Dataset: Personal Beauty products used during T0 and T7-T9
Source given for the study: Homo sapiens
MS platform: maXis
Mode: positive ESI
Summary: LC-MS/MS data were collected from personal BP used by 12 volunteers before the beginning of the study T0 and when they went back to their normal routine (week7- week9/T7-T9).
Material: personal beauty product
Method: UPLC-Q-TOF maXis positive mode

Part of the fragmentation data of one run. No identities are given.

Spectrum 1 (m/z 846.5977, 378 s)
main peaks [>10%]: m/z 594.399, 513.417, 496.395, 495.391, 327.195, 301.280, 283.165, 272.260, 257.250, 177.111

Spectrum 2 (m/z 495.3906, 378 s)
main peaks [>10%]: m/z 495.395, 327.200, 257.247, 179.130, 178.120, 177.110, 134.092, 133.087, 113.132, 89.063

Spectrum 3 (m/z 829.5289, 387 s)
main peaks [>10%]: m/z 737.499, 734.548, 733.548, 732.546, 301.277, 221.140, 177.113
other peaks [<10%]: m/z 233.069, 213.222, 133.084

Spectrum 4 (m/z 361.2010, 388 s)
main peaks [>10%]: m/z 322.268, 282.249, 281.245, 281.204, 163.074
other peaks [<10%]: m/z 346.205, 265.152, 222.141, 169.198, 85.100

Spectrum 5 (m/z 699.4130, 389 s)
main peaks [>10%]: m/z 361.204, 282.247, 281.246
other peaks [<10%]: m/z 605.422, 363.198, 283.251, 210.770

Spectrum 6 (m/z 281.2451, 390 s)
main peaks [>10%]: m/z 281.243, 263.248, 243.115, 206.088, 205.119, 181.163, 178.048, 150.029, 149.020

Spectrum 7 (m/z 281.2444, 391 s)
main peaks [>10%]: m/z 281.245, 263.239, 236.169, 224.115, 150.026, 149.026, 92.953
other peaks [<10%]: m/z 163.839

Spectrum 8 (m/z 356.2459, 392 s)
main peaks [>10%]: m/z 276.295, 261.259, 260.764, 260.265, 259.262, 198.250, 197.231, 118.085, 113.135, 85.099

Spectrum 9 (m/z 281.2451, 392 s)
main peaks [>10%]: m/z 281.242, 261.966, 207.100, 206.086, 205.089, 171.101, 167.102, 151.031, 150.028, 149.026

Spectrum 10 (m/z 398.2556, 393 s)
main peaks [>10%]: m/z 396.456
other peaks [<10%]: m/z 396.386, 395.919, 370.158, 359.047, 358.230, 319.292, 317.253, 272.190, 238.223

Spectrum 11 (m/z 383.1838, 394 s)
main peaks [>10%]: m/z 383.183, 359.258, 189.039, 142.939, 121.089, 114.135, 113.128
other peaks [<10%]: m/z 317.086, 239.096, 188.938

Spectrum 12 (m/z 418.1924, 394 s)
main peaks [>10%]: m/z 413.190, 396.180, 395.179, 315.221, 289.202, 287.192, 281.238, 271.196, 269.177, 253.178
